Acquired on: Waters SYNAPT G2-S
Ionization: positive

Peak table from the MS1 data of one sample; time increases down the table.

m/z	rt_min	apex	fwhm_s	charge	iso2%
820.5506	13.34	3.4e3	30	-	-
759.4904	13.34	2.7e3	46	-	-
280.0956	13.34	2.1e3	39	-	-
760.0257	13.34	2.0e3	26	-	-
483.8483	13.40	7.8e3	18	-	-
843.6534	13.40	4.9e3	30	-	-
203.1789	13.40	4.2e3	37	-	-
484.3511	13.47	7.9e3	18	-	-
736.4892	13.47	7.8e3	16	-	-
461.8351	13.47	7.4e3	18	-	-
526.2856	13.47	7.1e3	21	-	-
780.5003	13.47	6.8e3	38	-	-
707.4894	13.47	6.4e3	30	-	-
387.2857	13.47	5.9e3	64	-	-
175.1479	13.47	4.4e3	46	-	-
161.1325	13.47	4.1e3	46	-	-
758.4713	13.47	4.1e3	48	-	-
841.5693	13.47	3.6e3	69	-	-
818.5234	13.47	3.4e3	25	-	-
781.4775	13.47	3.2e3	39	-	-
759.9638	13.47	3.0e3	56	-	-
635.4109	13.55	7.1e3	18	1	-
245.2257	13.61	8.2e3	39	-	-
421.3499	13.61	6.5e3	26	-	-
443.2516	13.61	4.9e3	39	-	-
311.2551	13.70	8.0e3	26	-	-
818.5848	13.70	2.7e3	30	-	-
759.9083	13.70	2.7e3	60	-	-
757.5509	13.76	7.7e3	25	-	-
770.4985	13.76	6.9e3	44	-	-
749.5005	13.76	6.7e3	21	1	-
676.4496	13.76	5.9e3	30	-	-
791.4635	13.76	5.9e3	16	-	-
759.5241	13.76	5.8e3	21	-	-
759.6114	13.76	4.9e3	69	-	-
688.4485	13.76	4.3e3	30	-	-
628.5351	13.76	3.5e3	86	-	-
671.4974	13.76	3.1e3	34	-	-
601.5147	13.76	3.0e3	76	-	-
741.5092	13.76	2.5e3	25	-	-
759.9948	13.76	2.4e3	48	-	-
843.5889	13.76	2.3e3	30	-	-
759.2165	13.76	2.3e3	30	-	-
840.4905	13.84	7.3e3	43	-	-
478.3266	13.84	6.4e3	21	-	-
824.5052	13.84	6.2e3	60	1	-
840.5691	13.84	5.5e3	60	-	-
838.5028	13.84	5.4e3	21	-	-
781.5048	13.84	4.8e3	73	-	-
649.5123	13.84	3.8e3	16	-	-
759.6228	13.84	3.4e3	56	-	-
789.4763	13.84	3.1e3	48	-	-
661.5342	13.84	3.0e3	30	-	-
809.5099	13.84	2.8e3	76	-	-
837.6145	13.91	7.3e3	56	-	-
415.1559	13.91	6.2e3	35	-	-
810.5148	13.91	5.9e3	21	-	-
702.5056	13.91	3.8e3	25	-	-
576.4004	13.91	2.7e3	18	-	-
770.5144	13.91	2.7e3	69	-	-
773.5472	13.97	4.3e3	106	-	-
759.4736	13.97	2.6e3	48	-	-
814.5579	14.05	5.7e3	60	-	-
841.5010	14.05	4.5e3	39	-	-
280.0959	14.05	2.7e3	21	-	-
656.5776	14.05	2.5e3	51	-	-
520.3739	14.11	3.4e3	30	-	-
794.5373	14.20	3.8e3	60	-	-
370.2759	14.20	3.7e3	12	-	-
848.6151	14.20	1.9e3	56	-	-
548.3496	14.26	8.1e3	18	-	-
830.4946	14.26	7.5e3	48	-	-
837.5130	14.26	5.4e3	53	-	-
454.1976	14.26	4.3e3	30	-	-
690.4683	14.26	3.6e3	18	-	-
802.5884	14.26	3.1e3	56	-	-
716.4224	14.26	3.1e3	18	-	-
771.5080	14.26	2.9e3	42	-	-
425.3246	14.26	2.8e3	64	-	-
748.4941	14.34	8.5e3	26	-	-
741.4448	14.34	8.5e3	21	-	-
783.4333	14.34	8.3e3	34	1	-
742.4419	14.34	7.7e3	25	-	-
643.4662	14.34	6.8e3	25	-	-
834.4817	14.34	6.4e3	51	1	-
817.5467	14.34	5.9e3	18	-	-
775.5645	14.34	5.1e3	120	-	-
641.2649	14.34	5.0e3	47	-	-
763.4600	14.34	4.7e3	94	1	-
838.5609	14.34	4.6e3	34	-	-
804.5003	14.34	4.6e3	65	-	-
469.3273	14.34	4.4e3	21	-	-
701.5278	14.34	3.1e3	42	-	-
758.4942	14.34	2.8e3	35	-	-
717.5104	14.34	2.1e3	21	-	-
577.5154	14.34	2.0e3	55	-	-
813.5470	14.41	6.3e3	34	-	-
794.4893	14.41	5.6e3	35	1	-
835.5215	14.41	4.6e3	86	-	-
801.5749	14.41	3.8e3	51	-	-
601.2737	14.41	3.7e3	42	-	-
627.2886	14.41	3.3e3	51	-	-
787.5215	14.41	2.2e3	21	-	-
783.4897	14.41	2.2e3	65	-	-
657.2403	14.41	1.9e3	46	-	-
684.1989	14.47	5.4e3	26	-	-
685.2000	14.47	4.3e3	16	-	-
798.5985	14.47	2.2e3	42	-	-
669.4777	14.55	6.9e3	21	-	-
800.5773	14.61	6.2e3	60	-	-
786.5245	14.61	3.4e3	39	-	-
805.4809	14.61	3.0e3	34	-	-
682.2403	14.61	2.6e3	30	-	-
763.4654	14.61	2.6e3	35	-	-
635.5208	14.61	2.5e3	81	-	-
270.2290	14.61	2.1e3	30	-	-
772.5088	14.61	1.9e3	44	-	-
846.5271	14.70	3.0e3	17	-	-
335.0725	14.70	1.8e3	30	-	-
240.2319	14.70	1.6e3	21	-	-
521.2637	14.76	8.0e3	25	1	-
595.2409	14.76	5.4e3	25	-	-
557.2845	14.76	5.2e3	25	-	-
601.2489	14.76	4.2e3	17	-	-
841.4909	14.76	2.8e3	47	-	-
620.2875	14.76	2.6e3	25	-	-
311.2555	14.76	2.5e3	34	-	-
617.2215	14.76	2.4e3	17	-	-
293.2251	14.76	2.4e3	25	-	-
726.6188	14.76	2.3e3	21	-	-
662.2679	14.76	2.0e3	30	-	-
561.2787	14.76	1.7e3	25	-	-
768.5858	14.84	7.4e3	51	1	-
744.5497	14.84	6.9e3	30	1	-
842.5826	14.84	6.0e3	60	-	-
809.4494	14.84	5.6e3	39	1	-
311.2933	14.84	4.6e3	30	-	-
603.5314	14.84	3.6e3	51	-	-
534.3885	14.84	3.2e3	21	-	-
758.2155	14.84	3.0e3	30	1	-
311.2354	14.90	3.7e3	25	-	-
617.5110	14.90	3.0e3	77	-	-
845.5478	14.90	2.7e3	25	-	-
806.4692	14.90	1.6e3	25	-	-
510.1459	14.97	4.0e3	16	-	-
739.4623	14.97	4.0e3	60	-	-
831.6303	14.97	3.9e3	46	-	-
148.0040	14.97	3.3e3	16	-	-
846.5972	14.97	2.4e3	16	-	-
281.2256	15.05	8.2e3	21	-	-
834.5103	15.05	6.9e3	51	-	-
840.5227	15.05	4.3e3	39	-	-
291.2101	15.05	3.5e3	16	-	-
126.0222	15.05	3.4e3	35	-	-
675.5146	15.05	3.1e3	26	-	-
824.5827	15.05	3.1e3	21	-	-
555.2667	15.05	3.1e3	16	-	-
670.5569	15.05	2.9e3	34	-	-
579.5313	15.05	2.7e3	83	-	-
828.5048	15.11	7.6e3	42	1	-
776.4593	15.11	7.6e3	21	-	-
419.2322	15.11	4.1e3	30	-	-
740.6348	15.11	2.5e3	56	-	-
412.2503	15.20	7.7e3	23	-	-
473.2643	15.20	7.0e3	30	-	-
802.4748	15.20	6.9e3	30	1	-
794.5251	15.20	6.8e3	30	-	-
770.5305	15.20	4.1e3	60	-	-
770.5547	15.20	3.7e3	34	-	-
823.4881	15.20	2.1e3	42	-	-
388.2498	15.26	7.9e3	21	-	-
811.5231	15.26	7.6e3	35	-	-
740.4618	15.26	7.2e3	18	-	-
573.4848	15.26	7.1e3	21	-	-
591.3607	15.26	5.2e3	30	-	-
432.2140	15.26	3.3e3	21	-	-
773.5390	15.26	3.1e3	42	-	-
808.4840	15.26	3.0e3	42	-	-
547.2410	15.26	3.0e3	25	-	-
766.6507	15.26	2.9e3	42	-	-
551.5016	15.26	2.6e3	86	-	-
810.5337	15.34	6.2e3	26	-	-
773.5178	15.34	6.0e3	42	-	-
782.4751	15.34	6.0e3	21	-	-
774.5058	15.34	4.0e3	39	-	-
771.6063	15.34	3.6e3	37	-	-
745.5913	15.34	2.9e3	34	-	-
785.5027	15.34	2.9e3	51	-	-
698.5886	15.34	1.8e3	56	-	-
769.4665	15.41	8.1e3	39	-	-
230.2473	15.41	5.9e3	111	-	-
457.2686	15.41	4.5e3	21	-	-
742.5335	15.41	4.0e3	47	-	-
841.4964	15.41	3.4e3	30	-	-
124.0868	15.41	3.0e3	64	-	-
841.5600	15.47	8.5e3	30	-	-
785.4495	15.47	7.2e3	26	-	-
641.2664	15.47	6.0e3	16	-	-
619.4671	15.47	2.3e3	16	-	-
837.5391	15.55	7.7e3	34	-	-
